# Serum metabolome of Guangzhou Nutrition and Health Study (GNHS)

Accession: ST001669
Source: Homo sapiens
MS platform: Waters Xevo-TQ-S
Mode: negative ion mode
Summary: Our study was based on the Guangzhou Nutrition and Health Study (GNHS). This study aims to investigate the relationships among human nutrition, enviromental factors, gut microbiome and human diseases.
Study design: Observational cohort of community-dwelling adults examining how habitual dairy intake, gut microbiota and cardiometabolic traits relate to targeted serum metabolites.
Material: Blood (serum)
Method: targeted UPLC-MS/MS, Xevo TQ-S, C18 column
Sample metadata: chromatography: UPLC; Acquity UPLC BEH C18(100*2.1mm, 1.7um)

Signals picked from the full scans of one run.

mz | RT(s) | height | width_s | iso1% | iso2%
238.000 | 213 | 1.9e6 | 5 | - | -
193.698 | 223 | 1.8e4 | 1 | - | -
244.000 | 227 | 8.6e2 | 2 | - | -
